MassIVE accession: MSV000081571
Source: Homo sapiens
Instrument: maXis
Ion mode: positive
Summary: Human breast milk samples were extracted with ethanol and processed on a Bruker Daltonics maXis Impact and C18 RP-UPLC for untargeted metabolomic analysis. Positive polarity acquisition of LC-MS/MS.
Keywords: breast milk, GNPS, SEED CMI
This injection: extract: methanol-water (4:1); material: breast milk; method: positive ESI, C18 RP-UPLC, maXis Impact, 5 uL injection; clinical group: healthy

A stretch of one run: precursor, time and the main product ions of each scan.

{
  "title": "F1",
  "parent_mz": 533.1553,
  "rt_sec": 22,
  "mz": [182.0307, 191.0376, 200.0432, 251.0599, 261.0304, 263.0588, 272.0657, 279.0380, 281.0692, 321.0502, 332.0874, 344.0868, 353.0923, 362.0956, 363.0627, 363.0987, 381.0697],
  "ab": [13, 42, 25, 7, 5, 26, 47, 10, 29, 13, 4, 17, 41, 100, 6, 6, 7]
}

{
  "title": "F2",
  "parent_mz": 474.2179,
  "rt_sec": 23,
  "mz": [86.0965, 127.0386, 132.1009, 145.0490, 163.0601],
  "ab": [34, 6, 100, 10, 5]
}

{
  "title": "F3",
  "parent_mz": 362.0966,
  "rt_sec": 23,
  "mz": [97.0295, 98.9779, 109.0253, 115.0403, 127.0385, 134.9952, 143.0026, 145.0497, 152.0218, 155.0259, 158.9954, 161.0111, 161.0298, 163.0580, 170.9953, 173.0259, 182.0356, 185.0086, 189.0052, 191.0373, 195.0120, 200.0424, 201.0052, 202.0106, 219.0171, 220.0200, 237.0260, 242.0564, 261.0272, 263.0587, 272.0654, 279.0381, 281.0728, 305.0872, 321.0493, 347.0954],
  "ab": [46, 11, 15, 16, 26, 11, 14, 40, 19, 14, 19, 13, 11, 26, 25, 12, 52, 12, 18, 71, 16, 54, 34, 11, 49, 11, 34, 21, 85, 16, 14, 100, 13, 11, 27, 18]
}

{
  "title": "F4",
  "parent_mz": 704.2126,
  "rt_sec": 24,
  "mz": [145.0497, 163.0601, 325.1124, 353.0913, 362.0965, 365.1056, 366.1095],
  "ab": [5, 15, 6, 5, 33, 100, 6]
}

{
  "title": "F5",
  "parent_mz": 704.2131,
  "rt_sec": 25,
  "mz": [145.0493, 163.0598, 272.0643, 325.1123, 353.0919, 362.0965, 365.1052, 366.1089],
  "ab": [5, 14, 3, 5, 5, 32, 100, 7]
}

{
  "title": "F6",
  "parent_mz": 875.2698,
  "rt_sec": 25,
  "mz": [353.0930, 362.0969, 363.1009, 364.0959, 533.1542, 533.6572],
  "ab": [5, 100, 8, 3, 11, 5]
}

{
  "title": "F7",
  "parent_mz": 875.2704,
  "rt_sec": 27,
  "mz": [353.0908, 362.0967, 363.0995, 533.1552, 533.6589],
  "ab": [5, 100, 9, 10, 5]
}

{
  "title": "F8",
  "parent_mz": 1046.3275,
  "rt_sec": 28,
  "mz": [163.0597, 325.1141, 343.1229, 362.0963, 363.1002, 365.1049, 533.1535, 533.6546, 534.1602, 534.6608],
  "ab": [6, 6, 3, 100, 8, 11, 41, 16, 5, 4]
}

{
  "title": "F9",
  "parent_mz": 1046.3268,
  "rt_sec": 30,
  "mz": [163.0597, 325.1113, 343.1222, 362.0969, 363.0987, 365.1042, 533.1536, 533.6558, 534.1611],
  "ab": [6, 4, 4, 100, 6, 13, 40, 13, 6]
}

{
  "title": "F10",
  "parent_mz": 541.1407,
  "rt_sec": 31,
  "mz": [127.0406, 145.0497, 168.9536, 174.9675, 198.9720, 199.0228, 203.9682, 204.9783, 210.9740, 211.9777, 233.9863, 234.9876, 271.0412, 275.0063, 277.0014, 277.0374, 278.0023, 279.0116, 280.0531, 280.9936, 288.9958, 289.0571, 295.0145, 337.0153, 340.0363, 352.0746, 365.0985, 366.1327, 370.0815, 379.0307, 380.0299, 386.1706, 397.0426, 398.0423, 399.0418, 415.0535],
  "ab": [12, 7, 5, 8, 13, 7, 5, 7, 5, 5, 7, 9, 10, 8, 100, 7, 8, 6, 7, 9, 13, 6, 11, 21, 7, 6, 5, 5, 9, 47, 12, 6, 44, 9, 6, 6]
}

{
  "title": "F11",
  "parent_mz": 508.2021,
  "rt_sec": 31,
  "mz": [120.0802, 121.0830, 138.0564, 145.0505, 149.0581, 166.0858, 167.0930, 365.1002],
  "ab": [100, 10, 3, 4, 7, 75, 8, 8]
}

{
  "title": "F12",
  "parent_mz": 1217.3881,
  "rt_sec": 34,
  "mz": [325.1143, 343.1257, 360.1500, 362.0957, 363.0968, 365.1090, 366.1370, 512.1891, 533.1524, 533.6550, 534.1560, 534.6603, 704.2084, 704.7156, 707.2237, 876.2904],
  "ab": [3, 5, 6, 96, 8, 18, 4, 4, 100, 36, 10, 5, 13, 4, 4, 5]
}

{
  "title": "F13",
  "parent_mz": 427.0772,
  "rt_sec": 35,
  "mz": [98.9863, 124.9901, 142.9995, 161.0259, 170.9965, 173.0073, 177.0217, 184.0975, 189.0024, 191.0359, 194.9954, 195.9964, 201.0058, 202.0014, 203.0195, 207.0208, 213.0107, 219.0173, 227.0678, 232.0215, 237.0293, 245.0890, 247.0559, 261.0266, 261.0701, 279.0379, 280.0400, 280.0703, 281.0694, 297.0443, 298.0598, 307.0335, 321.0439, 353.1144, 427.0773],
  "ab": [7, 7, 5, 8, 34, 6, 6, 6, 12, 8, 15, 9, 7, 5, 5, 5, 18, 9, 5, 5, 26, 8, 7, 51, 5, 100, 8, 7, 8, 11, 6, 8, 31, 8, 5]
}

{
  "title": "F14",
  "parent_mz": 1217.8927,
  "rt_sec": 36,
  "mz": [163.0570, 325.1132, 343.1206, 344.1249, 360.1468, 362.0964, 363.0991, 365.1056, 533.1562, 533.6557, 534.1585, 704.2076, 704.7006, 877.3198],
  "ab": [5, 9, 8, 3, 3, 100, 7, 19, 59, 30, 15, 12, 7, 3]
}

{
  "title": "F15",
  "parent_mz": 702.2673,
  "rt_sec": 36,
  "mz": [127.0391, 145.0500, 163.0602, 200.0443, 263.0585, 272.0658, 281.0706, 325.1137, 344.0877, 353.0919, 362.0968, 363.0981, 365.1046],
  "ab": [4, 12, 32, 4, 5, 8, 8, 13, 5, 16, 100, 5, 13]
}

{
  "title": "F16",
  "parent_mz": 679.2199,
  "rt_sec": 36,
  "mz": [337.1045, 365.1051, 366.1113],
  "ab": [12, 100, 13]
}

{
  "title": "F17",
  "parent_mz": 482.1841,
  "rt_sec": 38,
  "mz": [114.0892, 120.0789, 140.0682, 141.0708, 157.0141, 162.0565, 163.0146, 199.0240, 216.9780, 217.0385, 226.0215, 229.9993, 237.0207, 264.9008, 279.0302, 336.0073, 351.0116, 359.9990, 365.1123, 479.0431],
  "ab": [5, 7, 100, 12, 5, 5, 5, 6, 5, 5, 5, 7, 6, 6, 13, 6, 6, 5, 5, 13]
}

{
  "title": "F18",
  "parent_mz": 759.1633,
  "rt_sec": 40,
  "mz": [261.0276, 279.0401, 280.0401, 289.0003, 302.0592, 315.0322, 321.0498, 321.0928, 322.0551, 325.9745, 362.1004, 362.1767, 365.1019, 393.0676, 396.0389, 417.0469, 418.2019, 419.0416, 420.0326, 421.0631, 435.0084, 435.0604, 437.0502, 437.1064, 441.0961, 449.9836, 483.1038, 484.1023, 485.1102, 543.1357, 551.0245, 575.9763, 603.1430, 604.1406],
  "ab": [30, 31, 9, 5, 5, 4, 71, 6, 11, 6, 5, 5, 9, 18, 5, 37, 6, 5, 8, 5, 4, 58, 4, 4, 4, 6, 100, 28, 6, 4, 6, 5, 53, 17]
}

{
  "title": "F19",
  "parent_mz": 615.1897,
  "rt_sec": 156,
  "mz": [301.0721, 337.1052, 338.1065, 339.1054, 503.0144],
  "ab": [26, 100, 20, 5, 3]
}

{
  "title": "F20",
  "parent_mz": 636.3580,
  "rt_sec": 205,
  "mz": [110.0715, 111.0739, 169.1304, 180.1135, 181.0989, 183.1487, 205.1196, 208.1065, 209.0932, 211.1415, 224.1155, 252.1084, 294.1808, 321.1896, 322.1783, 334.1844, 363.2112, 363.7185, 365.2189, 379.1706, 392.2253, 393.2142, 415.2571, 420.2306, 420.7282, 421.2373, 448.2286, 449.2353, 468.7569, 469.2549, 560.3557, 588.3521, 589.3471, 627.3500, 627.8561, 630.3690],
  "ab": [60, 18, 14, 24, 29, 37, 25, 36, 29, 26, 16, 46, 46, 18, 37, 19, 45, 15, 21, 22, 22, 35, 18, 100, 40, 32, 59, 14, 29, 22, 27, 53, 15, 42, 15, 17]
}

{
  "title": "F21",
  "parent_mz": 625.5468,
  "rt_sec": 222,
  "mz": [129.1030, 169.1335, 199.1426, 393.9734, 413.9687, 415.9694, 475.9939, 477.9891, 540.0057, 541.0046, 558.0158, 622.0296, 623.0323, 624.0319],
  "ab": [5, 4, 4, 4, 4, 3, 4, 7, 15, 4, 6, 100, 61, 16]
}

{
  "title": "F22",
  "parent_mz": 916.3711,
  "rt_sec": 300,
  "mz": [169.1333, 183.1489, 197.1284, 198.1239, 200.1353, 205.1201, 211.1445, 212.1421, 226.1174, 226.1536, 243.1483, 245.1298, 252.1073, 280.1728, 297.1529, 323.1670, 325.2263, 327.1656, 339.2047, 354.1791, 356.1895, 408.2259, 440.2484, 466.2405, 470.2421, 507.2240, 511.2863, 552.3124, 598.3296, 606.3611, 624.3730, 663.4142, 697.3673, 729.4121, 729.7570, 730.4172],
  "ab": [10, 41, 19, 10, 11, 13, 41, 11, 100, 15, 10, 10, 10, 10, 10, 22, 10, 11, 14, 27, 10, 11, 15, 13, 11, 11, 19, 10, 10, 10, 23, 14, 12, 19, 10, 12]
}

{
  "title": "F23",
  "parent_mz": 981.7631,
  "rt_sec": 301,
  "mz": [101.0705, 110.0700, 115.0878, 181.0956, 183.1483, 184.1526, 198.1206, 211.1448, 226.1177, 227.1206, 245.1294, 260.1040, 295.1732, 309.1602, 323.1735, 327.1648, 339.2022, 354.1808, 408.2554, 426.2368, 436.2577, 452.2887, 453.2401, 470.2461, 507.2214, 511.2858, 581.2953, 598.3005, 599.3206, 624.3734, 663.4191, 697.3590, 730.0759, 862.4861, 904.4882, 946.5356],
  "ab": [18, 18, 21, 13, 58, 12, 25, 71, 100, 18, 14, 17, 15, 16, 34, 23, 21, 23, 19, 13, 23, 16, 15, 15, 17, 22, 13, 20, 13, 21, 15, 20, 14, 19, 13, 14]
}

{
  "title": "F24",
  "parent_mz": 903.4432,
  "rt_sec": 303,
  "mz": [86.0967, 110.0703, 115.0855, 129.0998, 169.1331, 181.0971, 183.1494, 198.1242, 211.1465, 217.1329, 226.1188, 226.1561, 227.1175, 228.1354, 233.1285, 242.1453, 245.1294, 298.1413, 323.1735, 325.1844, 328.1660, 339.2007, 354.1781, 408.2595, 436.2458, 448.2342, 453.2479, 470.2370, 507.2251, 511.2885, 598.2996, 604.3364, 624.3713, 697.3673, 760.4748, 862.4785],
  "ab": [17, 18, 18, 11, 12, 21, 42, 26, 46, 17, 100, 25, 13, 11, 14, 12, 14, 11, 19, 21, 14, 11, 19, 11, 16, 14, 25, 15, 16, 22, 14, 11, 31, 20, 11, 12]
}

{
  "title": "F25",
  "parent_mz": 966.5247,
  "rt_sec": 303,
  "mz": [101.0698, 110.0703, 129.1008, 169.1330, 171.1498, 183.1499, 205.1228, 211.1438, 212.1437, 215.1431, 217.0803, 217.1332, 226.0818, 226.1183, 227.1188, 242.1453, 252.1109, 257.1234, 323.1723, 327.1660, 339.2022, 341.1479, 354.1780, 436.2547, 440.2475, 448.2308, 453.2471, 464.2365, 470.2503, 507.2251, 598.3000, 599.2992, 624.3690, 625.3644, 697.3608, 812.4397],
  "ab": [16, 17, 20, 11, 10, 44, 11, 23, 11, 11, 10, 13, 11, 100, 10, 12, 11, 12, 46, 17, 11, 10, 27, 21, 12, 14, 12, 10, 21, 12, 19, 10, 20, 15, 14, 10]
}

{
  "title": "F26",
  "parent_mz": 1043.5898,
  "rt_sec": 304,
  "mz": [115.0883, 169.1358, 183.1478, 197.1294, 198.1246, 204.0900, 205.1175, 211.1423, 212.1354, 226.1196, 226.1484, 230.1183, 245.1289, 257.1250, 280.1643, 294.1812, 309.1525, 323.1703, 325.1835, 354.1769, 355.1868, 388.1646, 436.2548, 448.2283, 452.2854, 464.2236, 507.2257, 511.2886, 624.3708, 640.3863, 721.4191, 785.4406, 832.1144, 862.4787, 890.0181, 947.5513],
  "ab": [24, 15, 34, 22, 28, 15, 14, 67, 12, 100, 18, 14, 16, 15, 20, 13, 15, 38, 15, 25, 14, 16, 47, 13, 17, 13, 15, 33, 21, 14, 14, 12, 13, 15, 13, 15]
}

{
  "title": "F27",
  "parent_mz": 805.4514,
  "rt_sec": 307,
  "mz": [86.0977, 110.0700, 115.0867, 183.1489, 197.1299, 198.1259, 209.0881, 211.1452, 214.1284, 226.1194, 227.1217, 228.1351, 245.1310, 266.1302, 282.1815, 309.1554, 325.1860, 327.1685, 339.2032, 354.1779, 365.1949, 372.1395, 396.2249, 436.2539, 444.2387, 453.2490, 507.2189, 533.3103, 583.8331, 596.3763, 598.3223, 624.3681, 640.3754, 641.3862, 648.4393, 753.4376],
  "ab": [16, 42, 16, 83, 23, 17, 15, 52, 15, 100, 16, 17, 21, 17, 15, 21, 38, 15, 21, 24, 21, 16, 31, 30, 17, 23, 27, 23, 32, 22, 16, 17, 28, 15, 17, 25]
}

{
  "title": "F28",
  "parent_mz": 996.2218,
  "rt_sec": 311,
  "mz": [183.1503, 185.0910, 197.1273, 198.1265, 211.1453, 212.1029, 212.1384, 217.1308, 226.1192, 230.1099, 268.1304, 280.1629, 286.1392, 294.1818, 315.2010, 323.1693, 327.1649, 354.1886, 354.2280, 355.1790, 381.2135, 397.2262, 399.2280, 436.2588, 453.2460, 507.2185, 511.2874, 533.3029, 604.3306, 624.3717, 640.3735, 648.4425, 697.3674, 711.3990, 862.4723, 946.5295],
  "ab": [43, 16, 15, 28, 37, 13, 14, 18, 100, 15, 42, 12, 30, 13, 12, 36, 26, 14, 14, 15, 16, 18, 13, 37, 13, 18, 28, 13, 14, 28, 14, 12, 22, 12, 13, 18]
}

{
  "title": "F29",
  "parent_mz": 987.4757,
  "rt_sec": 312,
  "mz": [86.0955, 110.0705, 115.0845, 183.1485, 198.1241, 205.1183, 211.1422, 226.1185, 226.1548, 227.1193, 233.1271, 261.1231, 280.1669, 309.1574, 323.1702, 324.2259, 327.1711, 339.2033, 342.1825, 354.1768, 356.1915, 436.2552, 453.2499, 464.2202, 507.2223, 511.2882, 598.3002, 624.3673, 626.3825, 640.3752, 640.8860, 641.3757, 697.3736, 753.4424, 862.4746, 873.5550],
  "ab": [10, 18, 15, 55, 22, 10, 45, 100, 16, 11, 11, 15, 12, 11, 26, 12, 13, 14, 11, 24, 14, 21, 15, 11, 16, 19, 17, 19, 13, 29, 12, 18, 15, 14, 13, 12]
}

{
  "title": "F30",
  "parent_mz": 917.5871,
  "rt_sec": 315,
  "mz": [101.0733, 110.0703, 115.0859, 183.1508, 198.1230, 205.1158, 211.1422, 212.1467, 217.1277, 226.1177, 226.1559, 230.1139, 245.1278, 257.1221, 268.1254, 298.1715, 309.1579, 323.1732, 327.1688, 339.2027, 354.1767, 436.2515, 453.2474, 470.2435, 507.2222, 511.2866, 533.3117, 583.8357, 598.2990, 624.3690, 631.3649, 640.3795, 697.3645, 729.3956, 753.4427, 762.4476],
  "ab": [18, 22, 20, 50, 25, 17, 41, 20, 22, 100, 19, 25, 17, 17, 20, 20, 20, 46, 18, 20, 55, 18, 25, 18, 27, 18, 21, 18, 24, 40, 18, 30, 22, 19, 26, 18]
}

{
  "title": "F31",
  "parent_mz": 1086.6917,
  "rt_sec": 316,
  "mz": [101.0721, 110.0708, 169.1332, 183.1493, 185.0918, 197.1306, 198.1226, 211.1431, 226.1163, 230.1162, 268.1297, 286.1401, 323.1688, 327.1667, 354.1791, 371.2288, 381.2115, 399.2293, 408.2595, 436.2564, 440.2454, 453.2407, 470.2448, 507.2244, 511.2877, 512.2889, 598.3071, 624.3707, 663.4098, 697.3739, 721.4218, 729.4103, 862.4717, 946.5356, 980.5449, 1060.6091],
  "ab": [16, 23, 15, 54, 14, 16, 17, 30, 100, 15, 40, 57, 37, 25, 27, 14, 43, 26, 20, 40, 14, 23, 15, 16, 36, 18, 22, 32, 14, 16, 14, 16, 20, 20, 14, 18]
}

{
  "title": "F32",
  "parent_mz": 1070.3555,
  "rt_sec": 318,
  "mz": [110.0743, 169.1356, 183.1479, 198.1261, 200.1360, 211.1442, 226.1198, 226.1564, 257.1217, 280.1674, 282.1813, 295.1750, 323.1736, 327.1674, 354.1831, 410.2435, 436.2562, 440.2540, 448.2251, 452.2793, 487.2703, 507.2261, 511.2881, 533.3057, 598.2958, 604.3318, 624.3726, 640.3832, 640.8861, 697.3653, 698.3762, 740.3664, 862.4815, 881.5266, 903.2500, 1060.6029],
  "ab": [17, 19, 48, 28, 16, 55, 100, 24, 24, 14, 21, 15, 27, 30, 23, 21, 22, 26, 21, 15, 14, 16, 15, 19, 22, 17, 20, 26, 19, 17, 19, 17, 14, 14, 20, 17]
}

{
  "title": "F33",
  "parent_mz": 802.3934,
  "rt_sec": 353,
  "mz": [121.1010, 142.0258, 169.1361, 179.9741, 184.0723, 188.0868, 220.0341, 221.0379, 268.0542, 269.0579, 294.0733, 309.1448, 337.2706, 338.2797, 339.2782, 350.1348, 369.3289, 407.8615, 411.0488, 447.7518, 455.0624, 458.9849, 479.0474, 510.5279, 519.9581, 527.3055, 552.0083, 556.3029, 557.3026, 573.9520, 622.0339, 645.3979, 668.0146, 678.4420, 702.5085, 769.0040],
  "ab": [5, 5, 5, 6, 10, 17, 13, 5, 5, 5, 7, 6, 100, 16, 5, 8, 6, 6, 6, 5, 5, 6, 6, 5, 5, 6, 7, 7, 6, 5, 6, 5, 8, 5, 5, 6]
}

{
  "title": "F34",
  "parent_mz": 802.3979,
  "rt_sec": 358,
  "mz": [93.0590, 122.0603, 134.0601, 140.0660, 152.0735, 170.0803, 181.1282, 184.0706, 188.0914, 206.1033, 220.0370, 250.0488, 294.0711, 318.9752, 324.0782, 337.2717, 338.2773, 339.9987, 372.2829, 460.2814, 478.2921, 481.1136, 506.9484, 520.3092, 538.2902, 556.3032, 557.3052, 558.3068, 568.3032, 586.3312, 587.3431, 604.3209, 605.3279, 736.7220, 766.3762, 802.4094],
  "ab": [4, 13, 8, 8, 25, 7, 5, 6, 12, 7, 8, 5, 6, 4, 6, 100, 21, 4, 4, 4, 10, 4, 4, 4, 16, 56, 17, 9, 8, 7, 5, 11, 5, 5, 8, 8]
}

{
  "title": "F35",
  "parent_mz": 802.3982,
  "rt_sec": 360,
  "mz": [115.0885, 140.0733, 152.0685, 170.0845, 186.0741, 188.0927, 199.1787, 220.0365, 241.0087, 250.0572, 264.1207, 294.0713, 336.1735, 337.2737, 338.2720, 350.1584, 368.1834, 474.2604, 478.2919, 478.3200, 520.3009, 520.4628, 538.2881, 539.2863, 544.3058, 556.3038, 557.3044, 571.8447, 586.3124, 603.0765, 604.3198, 640.3367, 677.4123, 767.0344, 784.3912, 802.3935],
  "ab": [7, 26, 12, 10, 7, 10, 8, 23, 7, 7, 6, 12, 7, 100, 25, 6, 8, 8, 14, 9, 7, 8, 13, 11, 11, 82, 27, 6, 9, 6, 27, 6, 6, 6, 8, 6]
}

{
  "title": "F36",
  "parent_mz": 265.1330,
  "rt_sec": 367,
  "mz": [116.9856, 139.0064, 163.0242, 185.0442, 187.0618, 188.1024, 205.0233, 211.0980, 213.0680, 214.9530, 229.1096, 240.9512, 246.0612, 246.9220, 247.1229, 250.0759, 265.1316],
  "ab": [6, 5, 6, 4, 5, 5, 7, 26, 6, 4, 25, 4, 5, 7, 55, 5, 100]
}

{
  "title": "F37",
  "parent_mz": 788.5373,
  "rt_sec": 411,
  "mz": [86.0960, 109.0992, 123.1174, 124.9969, 136.9173, 170.0263, 184.0740, 185.0778, 203.1794, 263.2384, 274.9461, 283.0195, 294.9371, 306.8525, 337.2687, 350.2666, 380.8444, 536.3314, 580.9360, 603.5368, 604.5415, 605.5435, 606.5326, 677.0424, 734.5713],
  "ab": [8, 4, 4, 6, 6, 4, 100, 21, 3, 5, 5, 4, 4, 4, 4, 3, 4, 4, 4, 34, 22, 14, 5, 5, 4]
}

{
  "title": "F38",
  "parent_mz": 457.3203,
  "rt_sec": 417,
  "mz": [239.1311, 240.1373, 257.1431, 258.1470, 275.1532, 276.1544, 277.1871, 293.1636, 294.1665, 295.1714, 311.1750],
  "ab": [16, 3, 26, 5, 100, 13, 7, 42, 4, 3, 10]
}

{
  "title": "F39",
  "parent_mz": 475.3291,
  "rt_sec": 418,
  "mz": [239.1316, 257.1453, 258.1468, 275.1528, 276.1546, 293.1624, 294.1728, 311.1701, 457.3222, 475.3278],
  "ab": [15, 27, 3, 100, 17, 49, 7, 7, 5, 4]
}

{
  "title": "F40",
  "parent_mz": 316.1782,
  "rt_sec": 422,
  "mz": [97.9660, 102.9652, 105.0315, 116.9691, 126.9664, 127.9471, 137.0415, 144.9921, 146.9951, 149.0226, 149.0579, 150.0638, 155.9807, 165.0232, 168.9769, 176.9717, 205.0770, 239.1320, 240.8731, 247.1675, 255.0958, 257.1393, 269.0802, 275.1532, 276.1586, 277.1852, 290.9183, 293.1643, 294.1730, 298.1671, 299.1617, 309.1332],
  "ab": [4, 4, 14, 4, 4, 4, 5, 5, 7, 5, 18, 5, 6, 4, 5, 4, 7, 13, 5, 6, 5, 15, 10, 100, 7, 4, 6, 43, 6, 4, 4, 5]
}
